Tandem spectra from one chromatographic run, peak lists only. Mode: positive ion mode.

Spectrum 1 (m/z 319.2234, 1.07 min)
major (> 15 %)	162.973 240.988 319.223
minor (≤ 15 %)	97.994 146.001 147.951 150.973 163.967 164.973 165.968 168.098 177.005 178.972 179.089 179.964 180.985 182.977 188.975 195.805 204.966 212.958 227.058 236.907 238.973 239.795 241.054 242.984 258.960 258.994 317.129 317.199

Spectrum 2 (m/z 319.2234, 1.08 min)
major (> 15 %)	162.973 240.988 319.224
minor (≤ 15 %)	134.973 136.999 147.951 156.089 159.967 162.832 163.972 164.919 164.969 166.934 166.993 167.954 180.819 180.984 181.988 182.985 188.123 207.106 209.986 217.126 223.938 226.929 227.965 239.040 241.992 242.988 247.158 259.014 260.002 260.991 279.138 317.175 317.205

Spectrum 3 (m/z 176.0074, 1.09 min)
major (> 15 %)	97.994 101.003 107.000 116.005 137.001 146.006
minor (≤ 15 %)	98.098 98.992 99.998 107.997 114.988 117.005 119.917 121.066 122.950 125.009 128.953 129.995 133.909 134.954 134.980 137.997 138.958 139.002 140.011 141.939 144.988 147.001 156.963 162.974 167.946 174.083

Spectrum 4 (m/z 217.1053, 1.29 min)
major (> 15 %)	97.996 134.956 137.002 138.000 138.995 146.007 147.003 176.010 178.943 217.106
minor (≤ 15 %)	90.982 98.992 106.998 108.004 113.056 113.966 116.003 117.003 136.980 138.040 139.991 140.992 141.028 148.001 152.967 157.013 168.021 177.010 178.010 179.108 196.956 206.908 215.091 215.121

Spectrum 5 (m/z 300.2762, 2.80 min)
major (> 15 %)	300.278
minor (≤ 15 %)	100.998 103.052 110.071 133.109 140.146 141.145 152.987 156.087 160.111 162.975 175.153 180.980 181.050 191.146 192.061 202.067 209.154 213.130 219.102 219.145 221.040 223.066 225.218 231.149 235.165 237.137 240.985 245.097 254.153 263.164 263.738 264.065 264.751 298.131 298.182

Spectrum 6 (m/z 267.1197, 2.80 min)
major (> 15 %)	265.145 267.121
minor (≤ 15 %)	111.040 119.085 119.118 121.031 121.103 125.062 129.071 137.056 170.949 172.069 174.096 178.166 182.007 191.101 193.088 195.098 199.147 201.025 206.096 208.095 209.077 209.116 216.109 216.130 224.126 229.108 234.091 246.080 247.139 250.158 251.198 252.199 265.102 265.194

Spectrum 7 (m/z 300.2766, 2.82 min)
major (> 15 %)	300.277
minor (≤ 15 %)	91.056 133.096 140.147 143.089 145.060 155.109 162.974 164.107 179.063 180.983 196.014 199.116 209.150 213.205 217.099 221.049 223.004 223.084 223.944 225.065 229.802 231.055 231.146 235.172 239.114 240.091 240.989 241.108 251.196 254.150 257.128 262.182 263.734 281.041 297.262

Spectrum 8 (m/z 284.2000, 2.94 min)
major (> 15 %)	282.186 284.202
minor (≤ 15 %)	102.063 105.073 109.105 118.063 119.082 120.082 121.101 133.103 134.100 138.051 158.099 161.138 163.043 163.127 171.115 173.100 173.132 177.018 190.135 200.097 205.086 205.128 208.104 223.133 225.048 226.160 240.173 242.194 247.095 247.132 249.151 266.185 278.975 282.145

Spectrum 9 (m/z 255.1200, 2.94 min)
major (> 15 %)	255.121
minor (≤ 15 %)	105.025 109.057 113.025 115.057 127.060 129.071 145.067 152.031 153.086 154.050 159.083 161.054 171.120 174.051 175.030 177.129 179.103 179.961 182.074 189.164 196.965 197.164 200.097 208.147 210.067 211.063 212.065 215.104 225.033 237.158 239.117 248.041 252.724 253.168 253.208

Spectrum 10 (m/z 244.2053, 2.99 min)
major (> 15 %)	173.119 197.118 219.075 226.180 244.206
minor (≤ 15 %)	95.051 109.102 129.071 137.099 140.141 148.120 155.087 155.112 168.824 170.039 170.078 172.112 178.115 179.039 180.098 183.134 185.134 187.106 190.072 194.077 199.026 202.073 202.209 207.152 213.139 214.160 216.118 225.039 227.179 229.150 232.043

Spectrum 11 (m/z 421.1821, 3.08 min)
major (> 15 %)	107.046 131.047 139.036 151.036 159.041 163.073 165.053 180.068 188.074 191.067 205.081 219.096 223.058 259.131 263.088 264.089 273.114 277.105 289.143 299.126 300.123 303.116 317.137 329.127 335.119 341.141 341.211 357.126 375.139 376.142 387.176 388.186 389.244 419.230 421.184
minor (≤ 15 %)	153.065

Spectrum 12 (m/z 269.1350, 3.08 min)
major (> 15 %)	123.116 267.120 269.136
minor (≤ 15 %)	102.939 105.066 114.100 129.071 135.091 136.078 139.110 145.107 160.116 163.071 163.109 164.069 167.076 174.022 181.054 184.094 189.151 195.115 197.054 198.967 199.026 199.110 205.197 207.135 209.133 211.216 215.063 222.161 223.197 226.118 233.163 249.117 251.198

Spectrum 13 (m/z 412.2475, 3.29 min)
major (> 15 %)	147.083 170.027 185.050 201.078 254.119 255.122 274.178 297.169 322.132 329.159 338.177 394.232 412.247
minor (≤ 15 %)	119.086 129.073 143.101 152.982 171.074 190.122 192.107 198.055 200.075 204.110 235.176 246.192 258.093 259.059 285.141 307.011 317.140 335.222 351.177 373.701 377.257 388.198 409.187

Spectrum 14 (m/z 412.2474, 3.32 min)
major (> 15 %)	170.024 198.055 338.175 412.246
minor (≤ 15 %)	119.090 149.057 171.027 179.044 185.042 189.088 203.117 212.018 228.886 240.069 240.099 247.130 274.175 279.148 285.125 288.158 297.173 324.154 326.181 328.158 329.167 330.236 331.255 333.154 335.181 339.181 351.156 366.244 382.665 393.186 394.232 395.238

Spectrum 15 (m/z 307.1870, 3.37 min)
major (> 15 %)	305.169 307.188
minor (≤ 15 %)	111.082 113.101 117.070 119.046 133.103 137.097 142.077 143.082 145.062 148.077 157.106 161.130 167.067 177.087 191.106 192.124 193.093 193.116 193.135 199.130 207.160 219.136 231.131 233.159 234.158 255.176 261.180 267.084 271.174 273.183 287.164 289.180 291.196 305.073

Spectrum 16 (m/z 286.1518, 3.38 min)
major (> 15 %)	123.080 125.097 126.098 127.080 141.128 161.102 231.174 249.185 250.189 267.196
minor (≤ 15 %)	92.062 109.099 128.064 131.084 138.042 141.092 143.084 145.081 151.078 151.116 155.104 165.129 181.055 185.134 198.160 223.209 227.142 234.103 243.066 243.147 251.200 252.209 268.197 269.183 269.212 284.290

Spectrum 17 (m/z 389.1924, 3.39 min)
major (> 15 %)	191.067 199.072 205.082 231.099 232.102 245.114 285.145 343.152 389.192
minor (≤ 15 %)	152.039 158.068 159.041 165.051 166.060 173.056 175.070 179.068 190.095 192.072 193.072 219.095 227.102 229.119 241.117 243.142 246.120 247.094 284.139 301.145 303.119 325.141 326.150 344.156 355.188 371.174 387.173

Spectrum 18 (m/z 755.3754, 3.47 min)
major (> 15 %)	231.097 389.193 390.196
minor (≤ 15 %)	151.038 158.073 179.038 191.067 192.071 199.073 199.105 200.072 205.054 205.083 206.087 232.101 243.058 245.115 246.117 285.152 286.146 311.104 313.143 319.113 325.143 326.147 329.105 343.151 355.187 370.143 371.185 387.148 387.179 391.201 393.178 411.178 553.209

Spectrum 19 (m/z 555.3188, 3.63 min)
major (> 15 %)	211.064 229.074 239.099 257.104 279.126 280.129 297.139 298.138 315.146
minor (≤ 15 %)	115.052 162.979 165.059 169.059 181.052 184.989 197.049 199.064 209.124 221.102 225.077 230.076 240.097 246.123 247.081 250.067 251.074 261.110 281.175 282.215 312.165 319.233 325.171 327.379 368.128 386.114 492.225

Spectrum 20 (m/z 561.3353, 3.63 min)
major (> 15 %)	229.081 285.141 303.154 304.159
minor (≤ 15 %)	62.904 111.084 131.009 159.044 172.064 173.099 191.106 203.063 204.067 205.081 207.099 215.054 223.168 235.096 249.045 267.116 278.098 281.173 282.178 286.050 286.154 297.133 303.116 305.127 305.174 319.118 321.132 323.133 383.716 387.151 519.492 545.275

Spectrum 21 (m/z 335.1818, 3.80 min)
major (> 15 %)	299.203 335.183
minor (≤ 15 %)	105.070 133.099 135.113 144.057 149.059 149.096 153.056 161.137 162.090 164.074 183.118 185.132 187.107 193.121 199.026 199.113 216.186 217.123 218.157 233.121 237.084 256.166 257.185 273.191 275.194 279.081 289.074 289.219 297.180 308.224 315.195 317.207 333.207 333.235

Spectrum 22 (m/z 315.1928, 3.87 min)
major (> 15 %)	239.163 249.149
minor (≤ 15 %)	101.002 105.070 105.085 119.087 129.977 131.085 137.061 145.103 147.084 151.112 154.077 155.084 161.130 167.034 167.083 185.135 219.178 227.002 236.166 240.164 241.181 247.070 247.164 250.154 253.206 257.151 267.160 297.179 299.165 299.203 303.121 313.174 313.202 315.195

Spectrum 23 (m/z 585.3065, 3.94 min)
major (> 15 %)	165.053 205.084 305.172 306.174
minor (≤ 15 %)	137.977 145.101 147.084 164.080 169.047 169.824 181.098 193.082 204.077 206.086 222.094 227.058 240.094 240.123 245.114 253.116 264.171 271.087 280.165 281.152 285.118 287.161 288.168 302.186 303.128 304.133 309.089 321.138 396.191 397.249 571.336 582.319

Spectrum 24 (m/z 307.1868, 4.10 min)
major (> 15 %)	206.129 247.131 307.185
minor (≤ 15 %)	95.061 107.047 121.029 122.097 130.065 134.121 153.053 165.053 185.008 189.123 195.134 195.955 199.112 204.109 205.118 207.098 207.131 220.146 221.118 228.163 230.251 235.129 238.122 241.056 243.067 248.132 251.091 257.186 266.073 275.114 290.184 305.158 305.211

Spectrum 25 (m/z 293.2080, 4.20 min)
major (> 15 %)	273.185 293.209
minor (≤ 15 %)	98.063 105.069 111.116 122.106 128.070 131.083 133.099 135.084 143.092 145.102 155.081 157.101 160.133 173.133 175.108 177.126 178.132 183.117 185.051 193.121 195.135 199.111 201.130 207.097 219.138 237.161 238.167 247.142 255.172 273.218 275.198 277.175 287.138 291.192

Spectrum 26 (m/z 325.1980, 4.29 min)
major (> 15 %)	325.198
minor (≤ 15 %)	97.100 105.073 117.070 121.066 127.036 134.114 143.084 147.117 157.103 159.010 159.118 166.076 171.113 175.114 177.129 197.080 197.152 206.105 207.146 213.164 220.136 227.055 243.135 255.099 260.140 260.172 267.169 273.086 283.075 285.296 291.179 303.121 305.141 309.173 323.207

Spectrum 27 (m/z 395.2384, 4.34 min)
major (> 15 %)	211.094 274.079 278.083 279.090 306.081 307.091 308.091 309.169 315.197 323.124 324.085 340.122 351.150 367.106 393.203 395.241
minor (≤ 15 %)	122.117 151.034 234.021 235.133 267.107 280.100 283.089 294.152 309.099 311.106 338.106 340.670 345.203 347.157 348.149 355.141 366.031 366.094 371.235 379.200

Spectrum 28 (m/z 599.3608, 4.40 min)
major (> 15 %)	205.084 289.178 290.179 293.208 331.188 332.192 347.145
minor (≤ 15 %)	111.038 133.062 137.097 167.068 171.126 204.112 228.086 229.021 245.114 249.077 270.139 273.180 305.201 308.139 309.150 311.156 312.103 313.175 315.195 317.170 324.075 329.111 334.207 344.021 467.293 485.156 502.278 556.361 561.348

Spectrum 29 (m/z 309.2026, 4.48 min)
major (> 15 %)	121.059 179.067 205.084 235.132 291.192 309.203
minor (≤ 15 %)	109.063 125.098 134.109 136.978 146.100 149.095 153.089 157.096 169.122 170.120 177.088 187.142 189.096 194.130 195.134 198.020 203.138 206.088 207.178 225.164 248.044 265.059 271.051 273.186 274.186 289.181 290.186 294.189 307.185 307.280

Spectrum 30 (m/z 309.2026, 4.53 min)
major (> 15 %)	121.062 149.092 205.083 235.130 291.192 309.205
minor (≤ 15 %)	109.068 122.073 123.048 135.084 148.086 150.094 151.036 152.007 165.091 172.085 179.066 179.102 180.114 183.182 194.129 195.140 203.144 209.113 233.005 233.120 236.132 249.142 257.119 261.156 263.157 266.132 268.103 274.185 289.900 307.159

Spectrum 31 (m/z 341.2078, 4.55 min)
major (> 15 %)	341.208
minor (≤ 15 %)	99.863 121.061 145.963 160.038 162.099 175.072 177.121 181.109 187.144 191.102 193.099 199.150 201.172 205.160 212.160 223.117 226.058 231.092 233.087 235.128 243.057 245.119 267.084 271.133 274.037 275.159 291.193 293.207 296.107 297.184 309.205 323.198 325.224 326.163 339.202

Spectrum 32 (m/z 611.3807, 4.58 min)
major (> 15 %)	239.096 257.107 307.160 308.160 325.170 343.179
minor (≤ 15 %)	193.087 195.101 203.107 209.085 227.061 229.076 231.140 240.100 245.108 253.109 258.107 275.116 291.193 295.162 309.173 313.792 323.157 323.184 325.236 326.077 327.185 329.110 341.203 342.203 391.215 421.255 439.235 481.213 507.305 609.341

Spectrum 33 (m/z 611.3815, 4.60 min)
major (> 15 %)	227.097 239.095 240.097 257.107 275.118 291.195 307.159 308.160 325.168 326.174 343.180
minor (≤ 15 %)	193.088 209.085 223.101 241.110 245.100 258.108 271.128 273.080 290.151 291.162 306.739 309.222 313.162 323.134 324.147 329.165 331.184 341.147 344.184 356.130 382.229 391.211 439.231 440.234 507.304

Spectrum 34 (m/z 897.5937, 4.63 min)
major (> 15 %)	239.096 240.097 257.106 307.158 325.168 331.185 343.178 439.237 507.299 611.384 612.388
minor (≤ 15 %)	209.086 223.101 227.095 245.110 253.114 258.111 269.105 275.116 276.117 280.119 308.161 313.172 323.156 326.173 341.162 344.185 409.231 440.243 508.302 509.304 575.358 593.376 613.388 615.376 617.401

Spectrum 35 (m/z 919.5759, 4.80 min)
major (> 15 %)	205.078 211.063 223.065 229.076 239.094 245.053 247.086 261.115 279.124 291.123 292.131 307.115 307.155 313.176 325.131 325.168 331.159 333.169 344.188 347.155 349.172 353.168 363.189 368.188 405.157 434.235 479.273 503.266 611.383 612.388 633.363 634.367 635.376 636.384 639.381 677.972

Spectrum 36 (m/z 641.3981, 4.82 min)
major (> 15 %)	145.024 229.078 268.140 307.154 309.197 313.176 331.182 332.191 333.201 337.175 355.136 355.185 356.188 357.204 358.203 359.216 370.172
minor (≤ 15 %)	103.986 135.047 142.089 156.109 157.103 217.080 231.100 245.041 247.114 254.134 285.137 295.135 309.114 315.189 330.252 337.116 353.165 358.240 393.154

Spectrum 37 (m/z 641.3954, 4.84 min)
major (> 15 %)	229.080 331.182 333.205 339.160 355.184 356.187 357.206
minor (≤ 15 %)	114.971 156.117 167.140 187.074 191.005 194.209 195.095 217.087 226.102 239.049 247.163 249.067 253.121 267.071 267.133 269.032 275.195 287.159 288.157 289.094 337.176 351.141 353.166 355.140 356.150 358.205 359.151 359.218 372.132

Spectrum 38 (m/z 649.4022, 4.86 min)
major (> 15 %)	313.178 341.208 361.172 363.191 364.190
minor (≤ 15 %)	78.985 127.077 203.144 216.063 227.144 263.102 271.129 307.157 309.203 315.201 323.202 329.085 331.131 331.198 333.201 334.211 337.189 338.217 342.213 343.117 357.235 359.223 360.224 361.101 361.237 362.175 365.207 379.182 380.188 383.202 384.241

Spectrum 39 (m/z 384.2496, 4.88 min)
major (> 15 %)	185.080 207.097 309.204 384.252
minor (≤ 15 %)	106.074 109.069 114.034 117.072 123.117 148.118 186.087 194.079 198.090 199.097 208.105 209.084 211.064 215.037 223.206 229.079 235.094 242.983 265.148 268.170 269.175 270.182 284.162 291.193 301.160 310.209 312.188 325.163 329.345 338.208 366.241 366.345

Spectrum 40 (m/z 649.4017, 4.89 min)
major (> 15 %)	313.175 341.207 361.169 362.178 363.191 363.255 364.198 380.190 384.253
minor (≤ 15 %)	169.104 173.128 198.089 215.061 222.024 252.101 283.139 292.136 314.181 318.091 319.230 331.182 334.209 334.668 340.204 342.218 356.130 358.198 365.211 365.266 366.211 379.188 384.290 385.337 390.118 451.209 585.167

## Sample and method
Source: Cyanobacteria
Instrument: maXis
Study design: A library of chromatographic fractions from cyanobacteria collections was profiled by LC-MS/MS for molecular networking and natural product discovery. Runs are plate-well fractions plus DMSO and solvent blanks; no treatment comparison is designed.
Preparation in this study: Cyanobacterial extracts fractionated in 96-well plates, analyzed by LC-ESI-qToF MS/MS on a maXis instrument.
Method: LC-ESI-qToF MS/MS, maXis
Study: Cyanobacteria
